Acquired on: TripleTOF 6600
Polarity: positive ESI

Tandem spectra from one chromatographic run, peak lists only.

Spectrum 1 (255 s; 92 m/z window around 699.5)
m/e height
662.339 100
780.404 81
662.840 62
1138.594 56
980.523 43
879.478 35
1139.593 32
580.288 31
186.084 28
653.831 28

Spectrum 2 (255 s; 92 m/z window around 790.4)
m/e height
204.085 100
138.053 40
168.063 30
366.137 30
126.053 29
186.071 21
828.410 20
766.384 16
838.416 15
780.949 14

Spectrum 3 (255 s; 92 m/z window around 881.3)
m/e height
204.084 100
138.052 56
168.064 46
366.135 44
126.054 27
838.401 27
186.073 26
839.404 18
156.074 9
205.088 9

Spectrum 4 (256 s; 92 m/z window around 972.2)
m/e height
942.461 100
943.466 44
964.446 22
944.460 13
965.443 12
986.419 9
925.438 7
204.083 5
924.449 5
980.408 5

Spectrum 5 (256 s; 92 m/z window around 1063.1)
m/e height
204.084 100
138.052 52
168.063 50
366.136 34
898.340 30
186.073 28
960.289 20
126.052 19
904.354 18
936.383 16

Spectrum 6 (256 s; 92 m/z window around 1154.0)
m/e height
204.085 100
168.062 49
1131.635 45
138.052 45
366.132 32
1132.634 24
1153.604 18
986.417 17
936.330 16
126.054 12

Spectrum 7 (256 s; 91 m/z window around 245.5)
m/e height
281.181 100
281.683 35
223.061 31
448.273 19
281.045 14
347.225 14
279.154 14
267.060 13
207.029 13
149.020 12

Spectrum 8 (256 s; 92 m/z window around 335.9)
m/e height
377.884 100
378.218 56
327.474 50
458.284 22
327.808 19
378.550 17
350.719 13
281.048 12
332.798 12
383.445 10

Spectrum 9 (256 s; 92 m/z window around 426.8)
m/e height
471.736 100
472.236 33
741.384 14
406.222 12
500.242 9
613.325 9
472.738 8
202.079 6
537.764 6
463.223 5

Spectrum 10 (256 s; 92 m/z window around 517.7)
m/e height
566.318 100
541.264 68
490.706 65
482.721 59
541.767 35
483.224 30
491.206 30
768.327 21
498.690 20
542.268 15

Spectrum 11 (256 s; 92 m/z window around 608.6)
m/e height
566.321 100
566.820 60
644.828 36
645.326 21
567.318 17
645.826 8
585.293 7
577.312 6
537.766 6
613.320 6

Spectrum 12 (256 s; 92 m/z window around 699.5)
m/e height
662.340 100
780.408 69
1138.588 55
662.837 49
980.517 39
1139.595 32
744.393 31
781.409 30
879.468 29
580.286 28

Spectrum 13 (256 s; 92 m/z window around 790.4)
m/e height
204.083 100
138.053 33
126.053 33
168.062 27
186.073 20
366.138 17
828.414 10
760.360 9
838.412 9
766.371 8

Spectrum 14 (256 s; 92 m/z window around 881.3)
m/e height
204.083 100
138.053 55
168.062 41
366.136 35
126.052 28
186.072 25
838.400 19
839.403 11
205.085 10
144.062 6

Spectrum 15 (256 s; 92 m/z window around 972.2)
m/e height
942.460 100
943.464 48
964.441 21
204.084 14
944.464 13
986.419 10
965.437 9
138.052 7
925.436 5
168.063 5

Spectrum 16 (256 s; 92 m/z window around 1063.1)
m/e height
1081.528 100
204.084 98
138.052 54
168.062 50
1082.525 42
366.138 23
186.073 23
1083.525 22
126.052 19
904.355 10

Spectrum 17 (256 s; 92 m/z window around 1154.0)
m/e height
204.086 100
138.052 33
168.063 30
186.073 22
1132.633 16
366.138 16
1131.640 14
126.052 13
1139.421 9
205.086 9

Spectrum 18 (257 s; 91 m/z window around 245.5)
m/e height
281.182 100
223.061 64
267.060 39
281.681 33
281.048 32
246.858 32
182.959 27
141.956 27
279.157 27
207.031 24

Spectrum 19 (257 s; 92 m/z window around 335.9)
m/e height
350.720 100
378.211 43
377.688 39
351.222 32
377.882 24
327.474 23
281.048 13
458.289 12
359.262 11
327.807 10

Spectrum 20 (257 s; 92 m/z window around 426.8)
m/e height
471.735 100
472.237 36
741.386 14
537.764 11
613.326 11
406.222 11
500.243 10
430.223 10
472.738 10
202.080 7

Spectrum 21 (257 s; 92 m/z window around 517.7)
m/e height
541.266 100
541.770 44
768.328 33
542.268 18
881.411 18
667.278 14
566.321 12
441.799 12
769.328 11
882.414 8

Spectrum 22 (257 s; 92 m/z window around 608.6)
m/e height
566.318 100
644.827 57
566.821 48
645.328 34
567.323 13
500.844 12
652.829 11
559.894 11
204.084 11
655.303 9

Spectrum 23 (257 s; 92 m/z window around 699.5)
m/e height
700.432 100
744.396 50
701.436 44
662.341 40
780.405 32
722.411 21
662.840 21
1138.591 21
745.399 20
980.523 17

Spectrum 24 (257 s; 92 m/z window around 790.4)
m/e height
204.085 100
754.369 39
138.052 36
126.053 29
168.062 26
186.073 20
760.369 19
766.371 19
366.136 19
744.387 18

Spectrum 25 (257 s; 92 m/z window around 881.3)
m/e height
204.086 100
138.052 57
168.063 45
126.052 34
186.074 26
366.138 21
744.397 13
881.408 9
205.088 9
144.062 8

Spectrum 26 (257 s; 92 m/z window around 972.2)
m/e height
942.464 100
204.084 52
943.461 43
138.054 22
168.062 18
964.436 17
186.073 13
126.053 13
366.135 10
965.452 8

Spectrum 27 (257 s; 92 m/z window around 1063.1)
m/e height
1081.530 100
1082.532 49
204.084 28
1083.528 18
138.053 13
168.063 12
186.075 8
366.131 8
126.053 6

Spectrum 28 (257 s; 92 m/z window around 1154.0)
m/e height
204.084 100
138.052 36
168.063 29
126.053 23
366.136 20
186.072 20
1034.413 12
744.387 10
1131.630 10
205.086 9

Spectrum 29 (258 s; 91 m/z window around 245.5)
m/e height
223.061 100
281.183 90
246.798 77
267.060 58
264.776 53
280.622 51
281.047 47
207.029 43
279.157 40
149.019 38

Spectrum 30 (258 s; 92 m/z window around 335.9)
m/e height
350.720 100
377.688 54
351.223 28
378.195 21
458.328 9
655.300 9
540.273 8
351.723 7
373.829 7
359.261 6

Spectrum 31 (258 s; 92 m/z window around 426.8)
m/e height
471.732 100
472.234 41
537.762 31
430.221 28
406.220 17
187.141 16
538.265 15
430.556 14
741.382 14
472.735 13

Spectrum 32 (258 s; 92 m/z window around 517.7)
m/e height
541.266 100
541.770 41
768.326 33
881.408 19
542.268 15
667.275 13
769.328 10
882.413 8
552.255 7
201.120 7

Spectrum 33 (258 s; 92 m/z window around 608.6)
m/e height
644.827 100
645.330 60
566.318 50
655.300 42
566.819 30
615.810 29
645.834 25
1081.524 20
616.306 20
652.832 16

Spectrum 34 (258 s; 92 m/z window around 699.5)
m/e height
700.432 100
744.395 92
701.433 35
745.399 33
722.413 25
702.436 10
723.415 9
662.341 9
342.174 7
243.107 6

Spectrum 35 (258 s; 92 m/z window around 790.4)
m/e height
204.083 100
754.366 85
138.053 36
755.372 32
126.053 30
168.063 28
186.072 24
366.136 17
744.395 12
768.327 11

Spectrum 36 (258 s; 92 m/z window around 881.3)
m/e height
204.084 100
138.052 56
168.063 37
126.053 33
186.074 29
744.393 24
366.136 21
881.413 17
745.392 13
205.086 9

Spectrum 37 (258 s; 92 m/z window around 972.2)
m/e height
204.084 100
942.462 57
138.053 49
168.063 35
943.455 33
126.052 28
186.072 26
964.446 17
366.138 16
744.392 12

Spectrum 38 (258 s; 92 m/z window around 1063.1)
m/e height
1081.529 100
1082.530 57
1083.528 22
204.085 20
138.052 10
168.062 7
126.052 6
744.389 5
1084.524 5
1103.501 5

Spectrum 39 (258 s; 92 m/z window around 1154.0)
m/e height
204.085 100
744.392 33
138.052 30
168.063 29
186.075 22
836.260 18
126.052 17
1096.370 12
1138.431 12
366.132 12

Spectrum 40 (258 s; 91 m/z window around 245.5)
m/e height
223.060 100
246.798 96
264.775 67
280.623 59
267.059 54
281.182 52
279.156 45
149.021 42
281.050 42
207.029 36

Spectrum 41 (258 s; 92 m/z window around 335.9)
m/e height
350.720 100
377.689 67
351.223 28
378.192 22
655.299 12
540.275 11
458.329 9
351.724 7
359.262 7
373.829 6

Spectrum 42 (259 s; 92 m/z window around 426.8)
m/e height
471.733 100
537.763 95
410.874 83
430.221 73
538.267 53
411.207 51
546.297 45
187.142 44
430.556 43
472.235 42

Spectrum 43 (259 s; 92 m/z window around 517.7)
m/e height
541.267 100
541.770 41
768.326 36
881.412 21
542.270 17
667.280 14
769.329 12
882.415 8
201.121 7
507.249 7

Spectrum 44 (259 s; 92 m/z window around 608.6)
m/e height
636.836 100
644.826 80
615.808 67
637.336 65
645.331 61
655.305 41
616.304 39
656.311 25
645.823 21
537.768 18

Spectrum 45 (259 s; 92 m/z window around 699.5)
m/e height
700.432 100
744.399 65
701.434 36
722.409 24
745.398 23
656.307 7
702.436 6
723.413 6
342.171 6
243.108 5

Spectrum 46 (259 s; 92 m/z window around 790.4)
m/e height
754.369 100
204.085 59
766.377 36
760.372 36
755.374 32
744.394 28
138.053 24
168.064 16
126.052 15
767.374 13

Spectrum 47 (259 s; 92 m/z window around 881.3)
m/e height
204.084 100
138.052 60
126.053 32
168.062 31
744.395 31
186.075 25
366.139 18
881.402 14
882.409 12
745.396 11

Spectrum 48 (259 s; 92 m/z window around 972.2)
m/e height
204.084 100
138.053 53
942.462 41
168.063 36
186.074 30
126.053 26
943.469 25
977.463 18
964.466 10
144.063 10

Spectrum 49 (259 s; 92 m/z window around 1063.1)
m/e height
1081.529 100
1082.530 52
1083.535 20
204.085 15
138.052 10
168.062 9
1082.584 6
1103.516 5
1084.538 5
126.053 5

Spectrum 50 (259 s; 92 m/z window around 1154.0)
m/e height
204.083 100
138.053 47
744.394 34
168.063 34
366.130 28
816.321 26
186.074 26
126.056 25
745.398 24
895.319 19

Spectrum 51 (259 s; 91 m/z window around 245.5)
m/e height
223.062 100
246.800 59
267.060 55
281.181 46
281.048 44
280.624 42
182.959 40
207.031 38
264.776 37
141.956 34

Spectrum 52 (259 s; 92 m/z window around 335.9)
m/e height
350.720 100
377.690 77
351.223 31
378.191 27
655.298 12
540.272 11
281.048 10
458.328 8
297.080 7
351.724 7

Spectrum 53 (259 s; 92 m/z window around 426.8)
m/e height
546.298 100
424.893 89
537.767 67
410.875 57
496.764 57
430.221 53
546.803 50
182.079 50
425.229 48
406.223 44

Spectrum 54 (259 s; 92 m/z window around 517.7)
m/e height
541.268 100
541.769 43
768.326 28
881.409 17
542.268 16
667.281 13
769.329 10
546.300 8
507.248 7
882.415 7

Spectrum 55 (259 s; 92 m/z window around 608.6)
m/e height
636.837 100
637.338 66
637.834 21
644.828 19
645.331 16
615.806 14
655.812 10
1073.534 9
647.828 9
1074.535 8

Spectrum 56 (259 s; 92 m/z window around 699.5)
m/e height
700.429 100
744.395 87
745.394 34
701.430 34
722.413 22
656.311 15
723.411 10
780.407 9
738.377 7
664.296 6

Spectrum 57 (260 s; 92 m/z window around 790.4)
m/e height
754.368 100
204.084 85
755.373 33
138.053 27
126.053 24
168.064 22
760.362 20
766.378 16
744.394 16
776.341 16

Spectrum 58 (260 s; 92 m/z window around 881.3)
m/e height
204.083 100
138.052 43
168.062 43
744.401 35
186.073 23
126.053 22
366.145 22
864.449 17
770.664 16
849.383 14

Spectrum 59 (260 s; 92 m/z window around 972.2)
m/e height
204.085 100
138.052 44
942.465 32
168.061 25
126.054 25
186.072 20
977.461 18
366.134 14
943.459 12
982.455 11

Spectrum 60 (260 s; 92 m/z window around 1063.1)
m/e height
1081.530 100
1082.535 51
1083.537 25
138.052 15
204.082 15
1084.526 7
366.138 6
168.064 6
186.072 5
126.052 4

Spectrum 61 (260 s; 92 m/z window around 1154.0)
m/e height
204.086 100
942.376 68
138.058 43
1065.543 36
1015.267 35
882.098 34
1033.402 34
126.054 33
1071.920 32
928.118 30

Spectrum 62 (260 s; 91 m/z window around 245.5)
m/e height
223.061 100
267.059 64
281.048 44
207.028 38
182.958 31
279.158 30
149.021 30
141.955 28
281.185 27
223.988 25

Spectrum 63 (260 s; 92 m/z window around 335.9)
m/e height
350.720 100
377.689 75
351.221 36
378.193 32
281.048 25
297.080 18
655.300 13
540.275 12
309.691 11
328.406 10

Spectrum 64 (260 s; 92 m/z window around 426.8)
m/e height
546.299 100
424.896 91
496.766 55
546.802 51
182.079 49
425.231 48
406.223 42
537.768 42
497.266 29
430.221 28

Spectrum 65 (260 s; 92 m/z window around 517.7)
m/e height
541.266 100
546.299 51
541.768 51
768.324 30
546.800 27
542.267 20
881.410 20
441.798 17
667.277 15
496.763 14

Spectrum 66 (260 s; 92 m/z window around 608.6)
m/e height
636.835 100
637.339 62
637.839 24
644.828 14
1073.533 10
647.829 9
655.812 8
645.326 7
638.342 7
1074.531 6

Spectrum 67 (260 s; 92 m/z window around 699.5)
m/e height
700.430 100
744.396 57
656.311 39
745.395 36
701.428 27
663.794 27
666.797 23
722.410 21
675.292 21
674.782 20

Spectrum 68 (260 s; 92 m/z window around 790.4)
m/e height
204.082 100
754.375 87
138.053 39
776.348 28
755.362 27
126.053 25
767.374 25
766.372 24
760.362 23
744.389 22

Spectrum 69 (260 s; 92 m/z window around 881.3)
m/e height
204.087 100
744.401 64
864.455 61
138.053 61
881.505 40
729.549 36
168.065 33
895.440 27
681.187 25
684.553 24

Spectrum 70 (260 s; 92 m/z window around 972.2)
m/e height
204.084 100
138.051 60
977.463 56
992.515 43
168.063 38
126.053 32
859.516 30
994.548 26
964.525 25
186.073 24

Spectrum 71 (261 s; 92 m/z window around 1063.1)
m/e height
1081.517 100
1082.540 69
204.084 34
138.050 26
1083.541 17
168.064 16
1084.514 13
907.506 11
890.541 11
873.364 10

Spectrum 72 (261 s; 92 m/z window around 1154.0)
m/e height
204.085 100
963.297 98
1004.071 92
939.503 63
619.245 60
1004.550 59
618.324 56
1031.371 54
983.575 53
779.558 47

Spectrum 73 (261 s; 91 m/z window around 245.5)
m/e height
223.060 100
267.060 58
281.048 55
292.113 52
149.020 40
207.028 39
182.959 38
279.156 32
141.955 32
205.084 27

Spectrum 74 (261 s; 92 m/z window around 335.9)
m/e height
350.718 100
377.688 78
281.048 71
297.080 53
328.410 34
351.221 33
378.191 32
282.049 22
311.089 17
299.069 17

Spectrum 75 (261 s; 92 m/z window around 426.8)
m/e height
546.299 100
424.893 87
496.764 56
425.231 52
182.079 51
546.800 46
406.221 43
537.767 39
497.267 30
430.222 25

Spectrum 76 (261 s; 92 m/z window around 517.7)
m/e height
541.266 100
546.298 100
546.803 52
541.768 43
532.254 36
768.325 34
496.764 32
441.796 31
505.233 28
489.240 25

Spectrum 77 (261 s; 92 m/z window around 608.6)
m/e height
636.838 100
637.338 61
637.840 22
583.214 15
644.829 14
655.810 10
647.826 10
1073.532 9
645.333 9
416.155 8

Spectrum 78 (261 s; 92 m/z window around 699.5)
m/e height
663.800 100
674.788 94
744.395 93
656.305 93
700.423 86
666.794 68
667.301 61
664.312 60
659.317 59
745.390 51

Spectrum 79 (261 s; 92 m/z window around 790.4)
m/e height
204.083 100
821.391 58
168.064 42
138.052 32
793.379 32
633.294 30
686.778 29
690.742 28
822.394 28
126.051 28

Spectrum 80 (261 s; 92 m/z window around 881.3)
m/e height
864.471 100
204.083 88
847.456 58
843.358 58
731.714 57
678.260 53
699.711 52
881.485 52
865.460 52
138.051 52

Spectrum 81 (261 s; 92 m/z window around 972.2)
m/e height
204.083 100
992.522 60
977.462 58
964.536 49
138.052 44
168.061 42
978.485 35
186.073 27
998.584 26
993.525 26

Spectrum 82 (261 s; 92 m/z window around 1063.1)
m/e height
1081.530 100
1082.548 58
138.051 54
204.081 40
1064.499 37
870.527 36
926.510 32
916.355 23
916.565 23
838.435 22

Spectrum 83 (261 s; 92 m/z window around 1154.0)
m/e height
937.503 100
931.012 79
204.084 76
1008.346 55
1161.414 53
912.635 52
893.551 51
1008.444 49
841.019 45
818.430 44

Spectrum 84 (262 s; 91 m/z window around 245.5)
m/e height
292.112 100
223.062 57
416.154 35
150.056 33
267.062 30
281.048 27
434.168 25
149.021 25
279.155 23
207.030 21

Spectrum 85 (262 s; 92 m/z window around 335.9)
m/e height
281.048 100
297.079 69
311.088 69
350.718 45
292.113 41
377.687 35
328.409 26
319.075 25
150.056 24
282.049 23

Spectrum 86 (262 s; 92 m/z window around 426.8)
m/e height
546.298 100
424.896 97
496.764 57
425.230 54
182.079 49
546.801 49
537.767 48
430.221 39
406.223 38
497.268 30

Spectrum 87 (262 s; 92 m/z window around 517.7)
m/e height
546.297 100
532.256 94
546.799 50
532.756 49
541.267 39
441.799 37
489.240 36
496.766 31
503.279 31
505.237 29

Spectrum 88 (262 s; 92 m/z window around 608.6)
m/e height
636.836 100
583.217 70
637.337 61
416.157 33
637.834 21
434.168 21
335.098 18
317.089 18
644.827 17
584.224 16

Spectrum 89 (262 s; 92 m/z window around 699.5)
m/e height
656.319 100
666.802 71
675.293 70
663.797 69
664.301 64
700.427 59
664.794 53
658.815 49
659.314 49
655.235 46

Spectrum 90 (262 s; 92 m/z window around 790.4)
m/e height
821.410 100
204.081 63
728.357 46
684.760 44
660.658 39
126.052 37
822.415 36
760.370 33
696.072 33
741.220 33

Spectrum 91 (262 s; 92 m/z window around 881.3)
m/e height
905.381 100
843.397 61
138.052 58
849.379 51
204.083 47
766.586 44
844.400 39
754.209 39
366.132 38
772.963 38

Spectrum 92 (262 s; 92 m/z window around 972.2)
m/e height
977.465 100
204.087 82
992.523 68
168.063 58
138.049 50
978.465 41
942.472 40
703.540 35
822.658 28
804.070 28

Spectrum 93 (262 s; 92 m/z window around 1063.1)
m/e height
1063.500 100
1081.521 67
1064.502 54
932.362 40
1082.504 37
204.083 31
891.492 30
808.736 27
859.870 25
1063.392 25

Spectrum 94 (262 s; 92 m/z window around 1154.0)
m/e height
807.309 100
1139.570 96
1015.986 86
689.260 71
972.483 68
168.063 67
1014.545 65
862.786 64
655.836 62
989.026 60

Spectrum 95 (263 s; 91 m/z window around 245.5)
m/e height
292.112 100
223.060 43
150.055 32
416.157 31
434.166 21
292.612 20
149.020 19
279.157 18
317.090 16
267.059 16

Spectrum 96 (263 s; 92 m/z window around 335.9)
m/e height
311.086 100
281.048 94
297.080 75
292.113 55
319.073 45
150.055 32
416.156 30
299.074 26
282.048 23
350.718 22

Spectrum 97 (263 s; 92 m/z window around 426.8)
m/e height
546.299 100
537.766 80
424.893 73
496.765 55
430.222 50
546.800 49
182.079 49
425.227 48
406.221 45
538.265 42

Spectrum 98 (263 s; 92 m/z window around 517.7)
m/e height
532.254 100
546.298 74
532.757 48
546.797 43
441.795 38
489.242 33
505.236 30
496.761 27
503.280 26
541.268 23

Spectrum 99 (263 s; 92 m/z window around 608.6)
m/e height
583.219 100
636.836 75
416.155 54
637.339 49
434.167 40
317.089 30
335.101 27
248.067 26
584.218 25
644.830 23

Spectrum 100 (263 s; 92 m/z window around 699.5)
m/e height
663.801 100
656.814 97
666.786 64
656.306 63
636.137 61
659.117 56
676.281 52
674.786 51
650.280 50
667.291 49

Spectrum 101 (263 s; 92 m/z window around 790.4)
m/e height
780.355 100
707.316 60
1022.455 60
893.403 36
204.085 33
894.422 30
802.330 29
769.439 29
708.321 29
641.362 29

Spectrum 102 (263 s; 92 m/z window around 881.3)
m/e height
204.082 100
739.010 57
864.456 44
768.661 43
366.139 42
781.604 42
706.665 41
864.485 34
738.708 32
867.450 31

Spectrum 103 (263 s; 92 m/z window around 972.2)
m/e height
204.082 100
977.476 93
138.056 79
992.511 75
1000.488 52
964.516 43
781.630 42
942.465 41
168.063 39
699.530 39

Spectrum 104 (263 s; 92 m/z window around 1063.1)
m/e height
1063.496 100
1065.493 93
802.636 78
1081.535 77
1082.521 70
913.527 64
204.084 63
832.411 61
168.062 58
915.524 51

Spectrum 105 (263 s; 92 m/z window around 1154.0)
m/e height
1133.071 100
841.098 82
1151.474 79
1132.520 74
968.466 72
954.019 72
1133.531 70
865.055 68
977.330 65
973.575 65

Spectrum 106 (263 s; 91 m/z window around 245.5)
m/e height
292.113 100
223.060 62
150.055 44
416.158 40
279.154 34
267.060 33
207.029 27
434.167 26
281.050 26
182.959 26

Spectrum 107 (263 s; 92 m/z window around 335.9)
m/e height
311.085 100
281.049 100
297.079 74
292.114 59
319.079 42
299.068 31
150.055 28
282.048 27
416.159 24
301.138 23

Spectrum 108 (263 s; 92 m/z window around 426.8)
m/e height
537.765 100
430.224 64
406.222 62
546.298 61
538.268 50
424.897 50
430.557 35
496.764 34
546.802 34
187.143 33

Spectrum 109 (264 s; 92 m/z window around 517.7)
m/e height
532.257 100
441.799 96
537.766 51
546.302 47
505.239 47
442.798 42
532.760 41
500.245 40
489.242 36
445.795 33

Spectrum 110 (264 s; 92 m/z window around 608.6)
m/e height
583.220 100
416.158 50
636.835 48
434.170 36
644.833 35
528.276 34
637.337 33
335.098 27
317.090 26
584.221 23

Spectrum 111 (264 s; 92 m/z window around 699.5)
m/e height
664.303 100
700.435 54
663.798 51
664.798 50
682.768 44
600.056 43
685.343 42
559.757 42
673.351 38
667.317 37

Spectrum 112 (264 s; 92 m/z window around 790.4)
m/e height
707.320 100
893.418 92
780.354 68
1022.461 66
769.417 43
641.358 39
806.389 36
1023.462 35
894.420 32
708.320 29

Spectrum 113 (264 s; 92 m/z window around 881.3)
m/e height
204.083 100
138.052 73
780.363 73
890.386 63
893.425 56
764.230 54
168.065 52
881.431 51
743.711 49
1057.304 49

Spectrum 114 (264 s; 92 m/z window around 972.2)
m/e height
999.490 100
138.054 78
977.486 76
204.087 59
815.074 57
810.899 50
992.506 46
168.061 43
848.534 43
890.850 40

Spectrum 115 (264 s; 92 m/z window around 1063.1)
m/e height
1022.450 100
774.153 94
1023.455 86
621.213 67
789.173 65
204.082 61
1083.535 59
830.559 57
967.461 56
138.055 50

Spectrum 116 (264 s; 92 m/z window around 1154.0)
m/e height
1133.036 100
1132.538 58
1133.529 55
1132.570 31
1173.487 22
707.310 21
1133.097 18
1133.572 18
1134.041 17
708.341 16

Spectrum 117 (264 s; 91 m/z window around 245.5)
m/e height
273.439 100
223.061 79
292.113 78
267.058 56
281.049 39
279.154 38
207.029 31
268.114 31
273.770 31
149.019 29

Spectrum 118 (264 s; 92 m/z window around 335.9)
m/e height
281.049 100
297.078 72
311.088 29
282.048 23
299.063 20
301.138 19
283.044 19
292.111 19
298.078 18
319.077 16
